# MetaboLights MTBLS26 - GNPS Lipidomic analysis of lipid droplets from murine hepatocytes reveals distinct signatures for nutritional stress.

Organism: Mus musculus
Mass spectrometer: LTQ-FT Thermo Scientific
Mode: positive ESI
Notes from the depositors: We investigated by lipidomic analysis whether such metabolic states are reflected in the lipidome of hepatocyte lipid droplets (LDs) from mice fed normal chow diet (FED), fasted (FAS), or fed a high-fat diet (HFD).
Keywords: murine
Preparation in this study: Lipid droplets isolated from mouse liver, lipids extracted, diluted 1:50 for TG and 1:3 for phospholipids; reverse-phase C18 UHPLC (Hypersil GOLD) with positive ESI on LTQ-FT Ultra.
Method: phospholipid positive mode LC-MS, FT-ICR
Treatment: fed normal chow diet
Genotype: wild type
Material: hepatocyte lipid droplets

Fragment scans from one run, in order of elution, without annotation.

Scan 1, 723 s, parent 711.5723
strong (>30%): 437.2634 364.2273 666.5913 648.4993 549.4606 438.4632 578.5204
medium (5-30%): 411.2962 440.4347 439.4000 412.4867 577.4578 550.4617 267.1853 552.4441 569.2673 681.8948 419.1718 665.7306 185.1918 693.3254 322.9627

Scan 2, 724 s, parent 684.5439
strong (>30%): 667.3872 649.3977 428.9582 365.2511 364.2227
medium (5-30%): 354.9713 341.1055 267.1162 286.3155 268.2229 411.3742 285.3037
weak (<5%): 648.4411 383.2671 551.7289 570.5931 367.3577

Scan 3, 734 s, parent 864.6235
strong (>30%): 777.2918 804.4799
medium (5-30%): 779.6339 721.1381 623.5898 541.9490 235.2309 796.6786 594.4091 780.5985 782.3213 545.4058 335.9571 501.2256 806.4095

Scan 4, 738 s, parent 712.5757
strong (>30%): 439.3150 655.2586 649.6193 364.2417 551.4741
medium (5-30%): 666.4761 648.3656 667.5095 365.1915 438.4019 694.5345 201.2277 467.4943 412.2694 571.4054 195.1729 550.5454
weak (<5%): 285.1363 578.6832

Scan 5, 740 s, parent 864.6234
strong (>30%): 777.3724 804.5013
medium (5-30%): 806.5861 526.3265 778.6812 779.5569 479.1403 550.4099 650.5884 847.4041 623.3163
weak (<5%): 488.1413 594.2276

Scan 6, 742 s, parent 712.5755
strong (>30%): 439.3828 649.4130 667.3721 655.3573 365.3598 551.4984
medium (5-30%): 364.2657 267.2753 648.4036 666.5445 467.5273 413.1391 441.1088 266.2668 255.2603 268.2725 582.6838 437.4705 379.3911 311.3751 550.2241 668.1356

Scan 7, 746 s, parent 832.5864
strong (>30%): 772.4189 773.4934
medium (5-30%): 550.3511 355.2003 720.4724 504.4469 522.4816 647.4617 648.5070 649.6067 755.4521 568.3127 257.1092 745.5438
weak (<5%): 552.2394 771.5928 688.5462 787.4495 646.6299

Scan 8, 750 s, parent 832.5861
strong (>30%): 772.3177 773.4031
medium (5-30%): 550.3166 522.3669 504.3745 771.2513 649.6182 647.5025 755.6550 608.7465
weak (<5%): 355.0368 623.4725 280.9856 648.4919 755.1071 548.3446 814.3936

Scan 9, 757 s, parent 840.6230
strong (>30%): 780.4550
medium (5-30%): 664.6868 781.6359 497.0923 640.4142 782.4928 769.2257 558.0495
weak (<5%): 781.0909 555.1818

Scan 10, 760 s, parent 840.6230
strong (>30%): 780.4106
medium (5-30%): 782.6813 781.3762 626.7260 559.4122 714.4918 794.0482 530.2285
weak (<5%): 822.6364 218.1818

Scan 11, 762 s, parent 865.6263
strong (>30%): 780.5542 805.4703 778.5192
medium (5-30%): 807.3459 806.3306 593.9260 693.5047 822.6768
weak (<5%): 813.3160 561.1371

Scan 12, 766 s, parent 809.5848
strong (>30%): 184.0550
medium (5-30%): 185.0285 552.1970 186.0594
weak (<5%): 553.2481 480.3159 487.2653
